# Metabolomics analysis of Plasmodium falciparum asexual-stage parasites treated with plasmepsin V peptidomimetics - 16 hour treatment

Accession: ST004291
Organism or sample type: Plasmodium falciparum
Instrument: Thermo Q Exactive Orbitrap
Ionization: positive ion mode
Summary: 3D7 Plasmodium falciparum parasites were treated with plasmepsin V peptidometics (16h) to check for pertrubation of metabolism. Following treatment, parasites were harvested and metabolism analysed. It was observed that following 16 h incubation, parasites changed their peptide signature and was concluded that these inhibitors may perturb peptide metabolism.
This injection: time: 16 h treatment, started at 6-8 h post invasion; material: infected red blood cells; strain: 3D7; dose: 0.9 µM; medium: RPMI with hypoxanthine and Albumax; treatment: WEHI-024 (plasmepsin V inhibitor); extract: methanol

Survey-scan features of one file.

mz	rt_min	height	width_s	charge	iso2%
797.528	3.61	1.0e5	10	-	-
721.475	3.61	1.0e5	11	-	-
906.515	3.61	1.0e5	11	-	-
918.479	3.61	9.8e4	8	-	-
694.530	3.61	9.7e4	7	-	-
769.488	3.61	9.1e4	5	-	-
725.509	3.61	8.9e4	4	-	-
986.466	3.61	8.1e4	10	1	-
696.470	3.61	7.1e4	9	-	-
95.167	3.61	7.1e4	9	-	-
574.482	3.61	6.9e4	6	-	-
1054.798	3.61	6.6e4	5	-	-
1046.448	3.61	4.0e4	8	-	-
93.508	3.61	3.5e4	10	-	-
87.951	3.61	3.5e4	7	-	-
876.556	3.63	2.7e5	10	-	-
826.558	3.63	2.5e5	11	1	-
92.725	3.63	2.5e5	12	-	-
171.113	3.63	1.6e5	34	-	-
93.173	3.63	1.2e5	7	-	-
855.492	3.63	1.1e5	12	-	-
606.553	3.63	1.1e5	7	-	-
1002.769	3.63	9.5e4	6	-	-
888.567	3.63	8.8e4	6	-	-
93.397	3.63	7.4e4	6	-	-
848.538	3.63	6.5e4	10	-	-
886.545	3.63	6.2e4	7	-	-
92.949	3.64	2.6e5	12	-	-
627.531	3.64	2.3e5	13	-	-
1004.785	3.64	1.9e5	9	1	-
882.603	3.64	1.7e5	11	1	-
90.279	3.64	1.7e5	9	-	-
771.509	3.64	1.6e5	12	-	-
214.090	3.64	1.4e5	20	-	-
903.491	3.64	1.4e5	9	1	-
1032.813	3.64	1.4e5	8	-	-
830.492	3.64	1.1e5	11	-	-
90.505	3.64	1.0e5	8	-	-
625.509	3.64	9.0e4	7	-	-
962.468	3.66	1.8e5	13	-	-
